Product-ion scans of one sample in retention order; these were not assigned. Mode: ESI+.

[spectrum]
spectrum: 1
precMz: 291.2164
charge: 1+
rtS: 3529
mz 44.9160 ab 326
mz 56.9660 ab 1000
mz 59.0240 ab 403
mz 69.0140 ab 206
mz 71.0560 ab 229
mz 81.0030 ab 248
mz 82.8880 ab 220
mz 85.0780 ab 285
mz 95.0220 ab 851
mz 106.8770 ab 317
mz 110.9840 ab 207
mz 143.9220 ab 202
mz 148.9280 ab 837
mz 162.0740 ab 195
mz 166.0770 ab 346
mz 189.9070 ab 229
mz 215.0520 ab 493
mz 220.0040 ab 415
mz 223.9060 ab 208
mz 228.1740 ab 211
mz 233.0550 ab 245
mz 236.0420 ab 211
mz 246.0850 ab 363
mz 250.8600 ab 194
mz 251.3011 ab 194
mz 256.1031 ab 251
mz 273.9690 ab 567
mz 275.1711 ab 235

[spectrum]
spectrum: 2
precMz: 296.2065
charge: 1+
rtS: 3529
mz 72.9820 ab 189
mz 74.0080 ab 75
mz 87.0251 ab 121
mz 91.0171 ab 270
mz 92.0940 ab 120
mz 225.0250 ab 553
mz 226.0181 ab 1000
mz 226.9510 ab 73
mz 228.0370 ab 214

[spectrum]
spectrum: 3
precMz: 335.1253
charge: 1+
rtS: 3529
mz 57.0800 ab 49
mz 85.0840 ab 250
mz 90.9830 ab 34
mz 95.1101 ab 37
mz 96.9030 ab 51
mz 106.8921 ab 72
mz 121.0291 ab 274
mz 134.9670 ab 61
mz 141.1441 ab 47
mz 147.1111 ab 43
mz 148.8820 ab 1000
mz 165.0240 ab 45
mz 167.1760 ab 73
mz 191.0020 ab 42
mz 193.9300 ab 34
mz 204.7570 ab 44
mz 206.9990 ab 50
mz 208.1421 ab 50
mz 231.1891 ab 37
mz 233.2800 ab 38
mz 237.2421 ab 45
mz 239.1341 ab 44
mz 240.9391 ab 294
mz 244.0760 ab 54
mz 246.7700 ab 38
mz 273.0240 ab 54
mz 288.9680 ab 73
mz 299.3291 ab 51

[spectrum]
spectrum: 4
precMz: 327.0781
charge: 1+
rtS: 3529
mz 56.9740 ab 49
mz 73.0650 ab 93
mz 98.9331 ab 206
mz 153.9610 ab 32
mz 221.0310 ab 668
mz 225.0240 ab 334
mz 227.0810 ab 73
mz 229.9080 ab 32
mz 238.0170 ab 40
mz 239.0110 ab 1000
mz 310.3080 ab 34

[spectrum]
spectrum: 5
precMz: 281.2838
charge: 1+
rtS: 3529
mz 54.9170 ab 95
mz 56.9630 ab 355
mz 69.0220 ab 181
mz 71.0550 ab 102
mz 73.0510 ab 607
mz 81.0080 ab 139
mz 83.1180 ab 155
mz 85.0030 ab 72
mz 91.1001 ab 472
mz 95.0480 ab 149
mz 97.0990 ab 157
mz 99.0711 ab 58
mz 109.0720 ab 211
mz 111.0130 ab 109
mz 123.0670 ab 120
mz 133.0380 ab 134
mz 145.0350 ab 92
mz 149.0831 ab 143
mz 150.0401 ab 220
mz 150.9890 ab 245
mz 165.0620 ab 60
mz 207.1360 ab 59
mz 208.1560 ab 103
mz 225.1330 ab 134
mz 228.9701 ab 64
mz 239.0311 ab 70
mz 264.9630 ab 421
mz 266.9400 ab 1000

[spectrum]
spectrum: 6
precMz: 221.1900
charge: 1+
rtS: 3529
mz 73.0080 ab 981
mz 75.0411 ab 43
mz 91.0721 ab 1000
mz 93.0431 ab 30
mz 95.0080 ab 40
mz 136.9991 ab 40
mz 161.0400 ab 41
mz 179.1490 ab 32

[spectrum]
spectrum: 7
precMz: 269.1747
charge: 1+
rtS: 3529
mz 57.0020 ab 80
mz 69.0030 ab 33
mz 81.0370 ab 48
mz 98.9510 ab 1000

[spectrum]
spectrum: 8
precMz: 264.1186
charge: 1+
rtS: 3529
mz 56.9231 ab 82
mz 70.9460 ab 109
mz 101.1190 ab 177
mz 106.0470 ab 100
mz 108.0211 ab 79
mz 110.9020 ab 112
mz 113.1011 ab 85
mz 115.1161 ab 172
mz 120.0911 ab 67
mz 122.0330 ab 156
mz 129.0400 ab 165
mz 130.9741 ab 68
mz 146.0920 ab 136
mz 147.9461 ab 83
mz 159.9150 ab 81
mz 162.0660 ab 197
mz 165.9710 ab 67
mz 172.0530 ab 82
mz 174.1810 ab 116
mz 182.9461 ab 105
mz 184.1950 ab 61
mz 196.9780 ab 73
mz 203.9371 ab 507
mz 221.8440 ab 161
mz 222.1880 ab 1000
mz 226.2720 ab 59
mz 245.8960 ab 143
mz 247.0240 ab 64

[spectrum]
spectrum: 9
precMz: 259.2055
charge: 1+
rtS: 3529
mz 54.9571 ab 188
mz 56.9240 ab 164
mz 69.0520 ab 160
mz 71.0420 ab 381
mz 82.9410 ab 193
mz 85.9680 ab 157
mz 95.0670 ab 439
mz 99.0280 ab 672
mz 101.0130 ab 496
mz 109.1380 ab 195
mz 111.0760 ab 573
mz 121.0841 ab 301
mz 123.1521 ab 288
mz 129.0260 ab 831
mz 129.9320 ab 182
mz 135.0320 ab 241
mz 136.9460 ab 168
mz 147.1321 ab 416
mz 158.9630 ab 1000
mz 166.8961 ab 215
mz 175.1510 ab 450
mz 177.1910 ab 237
mz 184.9780 ab 568
mz 188.9621 ab 203
mz 199.2061 ab 327
mz 213.0520 ab 560
mz 214.9930 ab 914
mz 241.1481 ab 486

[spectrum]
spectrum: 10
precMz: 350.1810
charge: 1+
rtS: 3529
mz 81.0411 ab 289
mz 99.0410 ab 1000
mz 112.8390 ab 270
mz 118.9040 ab 332
mz 126.1371 ab 196
mz 143.0120 ab 236
mz 147.0390 ab 925
mz 147.9440 ab 213
mz 149.0061 ab 726
mz 151.0520 ab 393
mz 158.0480 ab 192
mz 166.1370 ab 253
mz 171.1750 ab 208
mz 193.1140 ab 234
mz 202.1221 ab 674
mz 209.2171 ab 636
mz 213.8420 ab 192
mz 228.9840 ab 668
mz 229.9180 ab 398
mz 255.9420 ab 192
mz 267.8600 ab 198
mz 280.0290 ab 240
mz 294.2460 ab 233
mz 297.9140 ab 195
mz 305.9400 ab 216
mz 322.0000 ab 209
mz 332.1241 ab 357
mz 346.2510 ab 289

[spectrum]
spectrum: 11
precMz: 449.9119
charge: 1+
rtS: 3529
mz 73.0850 ab 90
mz 88.9880 ab 123
mz 93.0120 ab 79
mz 99.0660 ab 1000
mz 169.0480 ab 107
mz 209.0571 ab 93
mz 210.9260 ab 491
mz 213.0751 ab 149
mz 215.9400 ab 153
mz 281.8990 ab 71
mz 285.0350 ab 195
mz 295.1370 ab 171
mz 309.3700 ab 69
mz 320.9330 ab 702
mz 322.9151 ab 361
mz 335.4130 ab 154
mz 336.9340 ab 124
mz 338.0401 ab 172
mz 355.1100 ab 797
mz 360.8520 ab 69
mz 362.3260 ab 78
mz 362.8860 ab 74
mz 372.2610 ab 81
mz 394.1200 ab 89
mz 396.7750 ab 79
mz 415.0030 ab 193
mz 432.0620 ab 72
mz 432.8450 ab 144

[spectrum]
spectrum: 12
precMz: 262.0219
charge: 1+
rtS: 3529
mz 56.9341 ab 301
mz 87.9710 ab 101
mz 98.9140 ab 1000
mz 108.9690 ab 96
mz 114.9590 ab 207
mz 118.0180 ab 141
mz 122.9780 ab 176
mz 144.8791 ab 114
mz 150.0231 ab 113
mz 153.1710 ab 140
mz 157.9360 ab 168
mz 160.1230 ab 115
mz 162.0420 ab 96
mz 163.0210 ab 253
mz 179.0121 ab 152
mz 181.0540 ab 233
mz 190.0531 ab 329
mz 190.9651 ab 106
mz 202.0440 ab 215
mz 203.8520 ab 131
mz 204.1980 ab 186
mz 206.0440 ab 119
mz 216.1140 ab 194
mz 219.1671 ab 89
mz 220.1091 ab 273
mz 221.8410 ab 158
mz 233.9020 ab 88
mz 243.9031 ab 248

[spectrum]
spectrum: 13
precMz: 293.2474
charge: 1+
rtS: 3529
mz 56.9230 ab 51
mz 58.9301 ab 188
mz 70.9520 ab 84
mz 80.8880 ab 43
mz 83.1001 ab 73
mz 96.9740 ab 36
mz 101.0691 ab 1000
mz 107.1340 ab 32
mz 109.1401 ab 42
mz 121.0211 ab 76
mz 123.0060 ab 83
mz 130.9320 ab 37
mz 133.0720 ab 46
mz 146.8110 ab 42
mz 148.9560 ab 155
mz 180.9060 ab 32
mz 191.0440 ab 30
mz 202.1210 ab 57
mz 205.1841 ab 62
mz 209.1331 ab 52
mz 221.9830 ab 51
mz 229.0960 ab 33
mz 233.1750 ab 61
mz 236.8970 ab 67
mz 237.2510 ab 52
mz 247.0071 ab 56
mz 275.2810 ab 85

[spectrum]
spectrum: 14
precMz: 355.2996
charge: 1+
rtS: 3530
mz 72.9970 ab 642
mz 74.9360 ab 35
mz 91.0161 ab 538
mz 268.9270 ab 164
mz 285.0240 ab 1000

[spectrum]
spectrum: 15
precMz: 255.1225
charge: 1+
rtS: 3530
mz 55.0380 ab 344
mz 56.9841 ab 1000
mz 68.9821 ab 698
mz 70.9330 ab 372
mz 81.0720 ab 291
mz 83.1060 ab 751
mz 85.0461 ab 491
mz 88.0810 ab 289
mz 95.0630 ab 231
mz 97.0570 ab 380
mz 98.9461 ab 220
mz 101.0521 ab 187
mz 107.0100 ab 173
mz 109.0480 ab 442
mz 111.0900 ab 238
mz 114.0710 ab 474
mz 121.0780 ab 300
mz 135.0890 ab 181
mz 136.9821 ab 260
mz 141.9751 ab 311
mz 163.1020 ab 166
mz 180.8220 ab 190
mz 185.1720 ab 237
mz 194.9540 ab 180
mz 209.1210 ab 179
mz 211.0721 ab 241
mz 213.1310 ab 166
mz 219.0010 ab 179

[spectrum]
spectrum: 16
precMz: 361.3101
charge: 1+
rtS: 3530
mz 56.9861 ab 437
mz 74.0440 ab 150
mz 97.0721 ab 450
mz 99.0131 ab 301
mz 109.1000 ab 174
mz 111.0651 ab 272
mz 121.0600 ab 158
mz 123.1020 ab 340
mz 128.8940 ab 1000
mz 135.1140 ab 167
mz 137.1490 ab 136
mz 139.1580 ab 193
mz 151.1010 ab 171
mz 163.0071 ab 410
mz 164.0820 ab 315
mz 169.1890 ab 172
mz 175.1010 ab 207
mz 185.0271 ab 352
mz 205.2040 ab 202
mz 229.1600 ab 161
mz 258.7850 ab 145
mz 273.1571 ab 227
mz 285.1570 ab 224
mz 288.0911 ab 137
mz 289.0891 ab 180
mz 295.9950 ab 222
mz 301.1870 ab 256
mz 325.1981 ab 264

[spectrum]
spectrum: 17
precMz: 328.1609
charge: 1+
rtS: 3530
mz 98.9430 ab 1000
mz 174.9940 ab 107
mz 176.9320 ab 57
mz 186.9721 ab 32
mz 221.1451 ab 57
mz 222.1111 ab 91
mz 226.0210 ab 58
mz 239.1331 ab 61
mz 240.1240 ab 185
mz 311.2151 ab 30

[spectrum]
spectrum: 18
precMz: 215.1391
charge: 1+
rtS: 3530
mz 54.9640 ab 137
mz 57.0140 ab 90
mz 69.0861 ab 164
mz 70.9360 ab 102
mz 72.9241 ab 63
mz 81.0370 ab 92
mz 83.0730 ab 83
mz 94.9660 ab 123
mz 97.0470 ab 59
mz 99.1090 ab 88
mz 100.0880 ab 302
mz 100.8800 ab 67
mz 108.9830 ab 74
mz 116.9480 ab 54
mz 121.0411 ab 1000
mz 123.0510 ab 66
mz 127.1080 ab 72
mz 128.0050 ab 215
mz 131.0070 ab 67
mz 140.9601 ab 56
mz 155.0550 ab 71
mz 159.0921 ab 132
mz 168.9330 ab 95
mz 172.9140 ab 73
mz 180.0520 ab 159
mz 186.9730 ab 99
mz 197.0530 ab 71
mz 215.1410 ab 865

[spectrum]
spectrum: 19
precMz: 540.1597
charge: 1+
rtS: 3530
mz 62.9071 ab 131
mz 139.1021 ab 147
mz 166.8171 ab 192
mz 169.0410 ab 219
mz 222.9551 ab 185
mz 237.1870 ab 159
mz 241.0680 ab 148
mz 277.7631 ab 116
mz 283.9541 ab 244
mz 285.1490 ab 326
mz 299.7830 ab 200
mz 301.0291 ab 1000
mz 301.9361 ab 264
mz 303.1281 ab 407
mz 343.1830 ab 116
mz 354.2951 ab 173
mz 363.0800 ab 126
mz 403.7591 ab 177
mz 408.3840 ab 182
mz 417.1201 ab 404
mz 418.0221 ab 163
mz 419.0700 ab 504
mz 438.6580 ab 164
mz 469.4951 ab 145
mz 487.0560 ab 281
mz 494.1581 ab 258
mz 499.9370 ab 120
mz 507.0490 ab 197

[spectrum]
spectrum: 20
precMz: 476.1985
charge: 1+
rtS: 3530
mz 149.0720 ab 593
mz 149.9410 ab 394
mz 167.0000 ab 536
mz 220.9680 ab 337
mz 222.0480 ab 415
mz 223.0610 ab 1000
mz 223.8661 ab 343
mz 224.9441 ab 640
mz 225.9030 ab 358
mz 226.9930 ab 448
mz 227.9721 ab 893
mz 229.1011 ab 311
mz 238.9950 ab 276
mz 240.0600 ab 977
mz 241.1520 ab 781
mz 241.7980 ab 237
mz 242.1020 ab 360
mz 283.9041 ab 291
mz 296.0881 ab 498
mz 297.8670 ab 617
mz 298.1840 ab 505
mz 298.7420 ab 267
mz 300.1760 ab 565
mz 301.0500 ab 908
mz 302.1081 ab 600
mz 370.0701 ab 231
mz 371.1360 ab 428
mz 372.1320 ab 734

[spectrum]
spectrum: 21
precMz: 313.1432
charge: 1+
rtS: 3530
mz 54.9091 ab 900
mz 55.8991 ab 193
mz 56.9591 ab 346
mz 68.9870 ab 71
mz 71.0740 ab 318
mz 81.0420 ab 554
mz 90.9950 ab 792
mz 92.0510 ab 596
mz 93.0951 ab 211
mz 97.0840 ab 145
mz 99.1040 ab 120
mz 100.9861 ab 77
mz 104.9370 ab 82
mz 106.9230 ab 82
mz 111.1370 ab 144
mz 121.1190 ab 346
mz 139.1170 ab 934
mz 149.0121 ab 627
mz 149.9801 ab 303
mz 150.8681 ab 245
mz 167.0161 ab 144
mz 185.1240 ab 213
mz 202.7721 ab 76
mz 203.1670 ab 908
mz 224.9450 ab 103
mz 226.1481 ab 1000
mz 226.9810 ab 120
mz 245.1350 ab 87

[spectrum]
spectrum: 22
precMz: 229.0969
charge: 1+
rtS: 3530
mz 54.9471 ab 71
mz 69.0681 ab 167
mz 83.0410 ab 44
mz 88.0660 ab 68
mz 100.0230 ab 1000
mz 108.0000 ab 115
mz 113.9621 ab 113
mz 115.1490 ab 91
mz 151.0030 ab 49

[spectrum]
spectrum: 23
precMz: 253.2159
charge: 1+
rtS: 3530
mz 44.9441 ab 101
mz 54.8951 ab 198
mz 58.9980 ab 121
mz 67.0440 ab 80
mz 69.0020 ab 98
mz 70.9840 ab 165
mz 80.9840 ab 298
mz 84.9860 ab 102
mz 89.0520 ab 166
mz 95.0410 ab 337
mz 96.9850 ab 302
mz 98.9501 ab 811
mz 106.9191 ab 116
mz 109.1260 ab 213
mz 111.1110 ab 129
mz 113.0901 ab 127
mz 121.0631 ab 161
mz 133.1320 ab 188
mz 140.9871 ab 638
mz 151.0230 ab 104
mz 178.9691 ab 224
mz 189.0261 ab 134
mz 195.1000 ab 139
mz 197.1141 ab 1000
mz 207.0950 ab 109
mz 224.9350 ab 136
mz 228.9930 ab 355
mz 236.2860 ab 138

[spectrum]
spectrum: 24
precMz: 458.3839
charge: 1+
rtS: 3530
mz 68.9900 ab 40
mz 86.0231 ab 74
mz 88.0160 ab 88
mz 109.0071 ab 91
mz 126.9680 ab 1000
mz 143.8730 ab 53
mz 176.2000 ab 48
mz 181.0671 ab 307
mz 201.1270 ab 49
mz 202.0480 ab 43
mz 202.7950 ab 101
mz 203.1020 ab 207
mz 225.0850 ab 44
mz 234.1340 ab 44
mz 245.9300 ab 42
mz 258.0570 ab 42
mz 271.0780 ab 156
mz 287.2000 ab 95
mz 308.2590 ab 53
mz 311.1200 ab 55
mz 327.0870 ab 63
mz 368.8820 ab 43
mz 371.1960 ab 136
mz 371.7880 ab 43
mz 380.8690 ab 47
mz 394.1990 ab 90
mz 423.1600 ab 48
mz 440.1080 ab 229

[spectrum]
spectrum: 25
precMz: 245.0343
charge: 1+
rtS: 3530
mz 54.9601 ab 293
mz 55.9300 ab 123
mz 72.9290 ab 83
mz 81.0041 ab 70
mz 83.0591 ab 352
mz 84.0190 ab 297
mz 86.0400 ab 106
mz 99.0230 ab 479
mz 99.9881 ab 70
mz 114.0910 ab 82
mz 132.9960 ab 63
mz 140.0101 ab 83
mz 144.9790 ab 693
mz 158.9150 ab 94
mz 159.9380 ab 57
mz 160.9570 ab 637
mz 161.9590 ab 114
mz 163.0090 ab 1000
mz 170.8990 ab 70
mz 173.0730 ab 62
mz 175.1061 ab 74
mz 178.9670 ab 160
mz 204.0280 ab 361
mz 215.0670 ab 167
mz 216.9300 ab 604
mz 219.0680 ab 253
mz 222.0170 ab 463
mz 234.8090 ab 64

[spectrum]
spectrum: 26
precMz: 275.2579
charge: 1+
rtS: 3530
mz 56.9350 ab 439
mz 71.0261 ab 187
mz 82.9630 ab 174
mz 105.1260 ab 424
mz 123.0921 ab 478
mz 125.0251 ab 203
mz 132.9380 ab 166
mz 148.9270 ab 376
mz 160.9890 ab 188
mz 162.9300 ab 219
mz 169.1130 ab 164
mz 171.0381 ab 200
mz 173.1470 ab 574
mz 176.9780 ab 319
mz 182.0060 ab 181
mz 189.2201 ab 213
mz 190.9811 ab 294
mz 197.1580 ab 267
mz 202.9450 ab 261
mz 205.2011 ab 203
mz 207.0591 ab 203
mz 213.1200 ab 175
mz 215.0410 ab 381
mz 217.2281 ab 199
mz 219.0000 ab 309
mz 228.9600 ab 196
mz 239.7960 ab 173
mz 257.1780 ab 1000

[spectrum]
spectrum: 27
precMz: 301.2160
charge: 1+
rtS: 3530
mz 66.9360 ab 116
mz 83.0460 ab 91
mz 97.1170 ab 125
mz 99.0421 ab 224
mz 113.0010 ab 245
mz 118.9751 ab 98
mz 123.0520 ab 68
mz 126.0301 ab 265
mz 126.9851 ab 77
mz 128.8421 ab 74
mz 146.8171 ab 77
mz 155.0750 ab 130
mz 158.9371 ab 144
mz 171.0400 ab 137
mz 173.0500 ab 182
mz 210.9731 ab 204
mz 213.9560 ab 88
mz 215.0361 ab 222
mz 216.0270 ab 302
mz 226.9710 ab 119
mz 229.0070 ab 151
mz 237.0520 ab 78
mz 241.9641 ab 1000
mz 245.1111 ab 75
mz 255.1171 ab 336
mz 260.0430 ab 280
mz 282.9960 ab 428
mz 285.0951 ab 122

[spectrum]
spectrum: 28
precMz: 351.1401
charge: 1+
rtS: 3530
mz 56.9280 ab 112
mz 58.9620 ab 92
mz 83.1151 ab 69
mz 101.0561 ab 1000
mz 109.1200 ab 86
mz 117.0151 ab 68
mz 119.0490 ab 64
mz 125.0520 ab 168
mz 143.0281 ab 97
mz 147.1890 ab 72
mz 155.0251 ab 92
mz 209.7810 ab 77
mz 213.1980 ab 81
mz 227.7360 ab 97
mz 228.0980 ab 734
mz 229.0911 ab 122
mz 231.0010 ab 65
mz 231.7980 ab 74
mz 234.1460 ab 79
mz 235.2200 ab 58
mz 242.2630 ab 54
mz 249.1560 ab 73
mz 251.1631 ab 89
mz 286.7570 ab 84
mz 291.1660 ab 71
mz 315.2151 ab 128
mz 323.0840 ab 65
mz 333.1040 ab 97

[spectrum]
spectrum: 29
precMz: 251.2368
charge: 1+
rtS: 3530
mz 56.9280 ab 99
mz 59.0210 ab 1000
mz 95.0160 ab 125
mz 98.9900 ab 223
mz 105.0020 ab 41
mz 120.0420 ab 93
mz 149.0110 ab 258
mz 153.0240 ab 61
mz 163.0651 ab 51
mz 191.1020 ab 35
mz 195.0400 ab 31
mz 215.1001 ab 36
mz 233.0590 ab 98

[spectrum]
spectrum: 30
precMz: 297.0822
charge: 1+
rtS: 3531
mz 54.8960 ab 246
mz 56.9180 ab 350
mz 69.0910 ab 71
mz 82.0430 ab 132
mz 85.0990 ab 119
mz 88.1010 ab 162
mz 91.0800 ab 277
mz 92.0810 ab 97
mz 92.8870 ab 68
mz 94.9531 ab 76
mz 98.9120 ab 100
mz 101.0340 ab 79
mz 125.0860 ab 103
mz 142.1120 ab 86
mz 163.1341 ab 75
mz 210.8191 ab 93
mz 224.9380 ab 115
mz 226.1150 ab 416
mz 227.0050 ab 450
mz 228.0720 ab 1000
mz 228.9250 ab 221
mz 229.7760 ab 95
mz 230.2000 ab 88
mz 254.0630 ab 94
mz 255.9130 ab 78
mz 280.2190 ab 163
mz 282.0540 ab 227
mz 284.1501 ab 228

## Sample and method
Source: Homo sapiens
Instrument: Orbitrap Eclipse
Preparation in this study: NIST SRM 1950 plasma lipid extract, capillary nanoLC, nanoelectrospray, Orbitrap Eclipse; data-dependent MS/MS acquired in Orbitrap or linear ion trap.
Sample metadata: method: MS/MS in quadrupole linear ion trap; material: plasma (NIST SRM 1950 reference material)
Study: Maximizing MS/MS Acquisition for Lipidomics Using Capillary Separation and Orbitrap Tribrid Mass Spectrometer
